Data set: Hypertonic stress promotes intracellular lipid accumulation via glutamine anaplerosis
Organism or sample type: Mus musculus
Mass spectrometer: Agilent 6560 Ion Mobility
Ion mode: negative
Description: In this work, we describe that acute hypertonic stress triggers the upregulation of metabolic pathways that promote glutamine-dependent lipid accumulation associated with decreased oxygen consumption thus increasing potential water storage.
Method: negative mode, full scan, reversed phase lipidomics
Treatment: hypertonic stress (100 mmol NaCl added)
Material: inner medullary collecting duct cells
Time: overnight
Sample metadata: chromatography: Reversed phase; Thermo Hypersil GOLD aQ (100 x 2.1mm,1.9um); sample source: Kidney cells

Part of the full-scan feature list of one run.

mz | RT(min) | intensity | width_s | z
463.2445 | 11.19 | 1.2e4 | 6 | -
447.2225 | 11.19 | 1.2e4 | 10 | -
607.3666 | 11.19 | 1.1e4 | 5 | -
547.2652 | 11.19 | 1.1e4 | 8 | -
645.3255 | 11.19 | 1.1e4 | 7 | -
863.6913 | 11.19 | 1.1e4 | 8 | -
733.6286 | 11.19 | 1.1e4 | 7 | -
429.2106 | 11.19 | 1.1e4 | 10 | -
315.1445 | 11.19 | 1.1e4 | 9 | -
539.4985 | 11.19 | 1.1e4 | 8 | -
535.2692 | 11.19 | 1.0e4 | 6 | -
568.2633 | 11.19 | 1.0e4 | 7 | -
721.3700 | 11.19 | 1.0e4 | 7 | -
573.3238 | 11.19 | 1.0e4 | 6 | -
411.3471 | 11.19 | 1.0e4 | 8 | -
521.2578 | 11.19 | 1.0e4 | 6 | -
593.3025 | 11.19 | 1.0e4 | 6 | -
399.2738 | 11.19 | 1.0e4 | 9 | -
654.3296 | 11.19 | 9.9e3 | 8 | -
669.3497 | 11.19 | 9.9e3 | 5 | -
622.5476 | 11.19 | 9.9e3 | 6 | -
713.3789 | 11.19 | 9.7e3 | 6 | -
701.3769 | 11.19 | 9.6e3 | 6 | -
369.2999 | 11.19 | 9.5e3 | 8 | -
883.6864 | 11.19 | 9.1e3 | 6 | -
893.7085 | 11.19 | 8.9e3 | 6 | -
637.5579 | 11.21 | 2.1e4 | 11 | -
679.6187 | 11.21 | 2.0e4 | 11 | -
691.5875 | 11.21 | 1.8e4 | 10 | -
605.5504 | 11.21 | 1.8e4 | 10 | -
665.5653 | 11.21 | 1.8e4 | 11 | -
459.2285 | 11.21 | 1.7e4 | 13 | -
649.5758 | 11.21 | 1.7e4 | 10 | -
481.4269 | 11.21 | 1.5e4 | 10 | -
431.2276 | 11.21 | 1.5e4 | 13 | -
553.4863 | 11.21 | 1.4e4 | 7 | -
509.4199 | 11.21 | 1.3e4 | 9 | -
649.6093 | 11.21 | 1.3e4 | 8 | -
477.2686 | 11.21 | 1.3e4 | 6 | -
867.6957 | 11.21 | 1.2e4 | 5 | -
909.7167 | 11.21 | 1.2e4 | 7 | -
169.0867 | 11.21 | 1.2e4 | 9 | -
383.2796 | 11.21 | 1.2e4 | 9 | -
610.5486 | 11.21 | 1.1e4 | 7 | -
603.3101 | 11.21 | 1.1e4 | 8 | -
567.4602 | 11.21 | 1.1e4 | 8 | -
750.6304 | 11.21 | 1.0e4 | 7 | -
487.2886 | 11.21 | 1.0e4 | 5 | -
508.4808 | 11.21 | 1.0e4 | 10 | -
287.1161 | 11.21 | 9.9e3 | 12 | -
588.2947 | 11.21 | 9.6e3 | 5 | -
565.5188 | 11.22 | 2.1e4 | 14 | -
721.6323 | 11.22 | 2.1e4 | 6 | -
918.5474 | 11.22 | 1.7e4 | 8 | 1
787.5244 | 11.22 | 1.3e4 | 15 | -
734.4829 | 11.26 | 1.6e4 | 15 | -
703.0409 | 11.27 | 9.5e3 | 67 | -
783.0477 | 11.27 | 8.7e3 | 68 | -
871.0548 | 11.29 | 8.4e3 | 67 | -
943.0604 | 11.29 | 7.7e3 | 62 | -
955.0613 | 11.29 | 7.6e3 | 49 | -
280.9995 | 11.31 | 1.2e4 | 12 | -
627.0314 | 11.31 | 1.1e4 | 65 | -
577.0278 | 11.31 | 1.1e4 | 67 | -
677.0357 | 11.31 | 1.0e4 | 66 | -
283.0035 | 11.31 | 9.1e3 | 56 | -
441.0162 | 11.31 | 8.4e3 | 5 | -
194.9897 | 11.32 | 1.2e4 | 53 | -
495.0198 | 11.32 | 1.1e4 | 63 | -
429.0167 | 11.32 | 1.0e4 | 25 | -
664.4186 | 11.32 | 9.7e3 | 7 | -
523.0220 | 11.32 | 8.8e3 | 10 | -
162.9826 | 11.32 | 8.4e3 | 14 | -
694.4308 | 11.32 | 7.6e3 | 6 | -
299.0017 | 11.34 | 1.0e4 | 47 | -
451.0180 | 11.34 | 1.0e4 | 11 | -
393.0102 | 11.34 | 1.0e4 | 66 | -
641.0340 | 11.34 | 1.0e4 | 69 | -
687.0391 | 11.34 | 9.8e3 | 64 | -
218.9878 | 11.34 | 8.1e3 | 36 | -
180.9904 | 11.34 | 8.1e3 | 25 | -
813.5373 | 11.35 | 1.9e4 | 9 | 1
685.5287 | 11.35 | 1.4e4 | 10 | 1
633.0332 | 11.35 | 1.1e4 | 69 | -
399.0130 | 11.35 | 1.0e4 | 11 | -
230.9877 | 11.35 | 1.0e4 | 46 | -
304.9978 | 11.35 | 1.0e4 | 29 | -
419.0145 | 11.35 | 1.0e4 | 50 | -
565.0280 | 11.35 | 9.3e3 | 7 | -
263.0067 | 11.35 | 8.2e3 | 11 | -
660.4605 | 11.37 | 1.5e4 | 8 | -
373.0102 | 11.37 | 1.5e4 | 64 | -
355.0115 | 11.37 | 1.2e4 | 64 | -
433.0138 | 11.37 | 1.2e4 | 66 | -
323.0087 | 11.37 | 1.2e4 | 64 | -
204.9909 | 11.37 | 1.2e4 | 65 | -
453.0142 | 11.37 | 1.1e4 | 18 | -
431.0114 | 11.37 | 1.1e4 | 65 | -
209.0028 | 11.37 | 1.1e4 | 27 | -
289.0075 | 11.37 | 1.1e4 | 61 | -
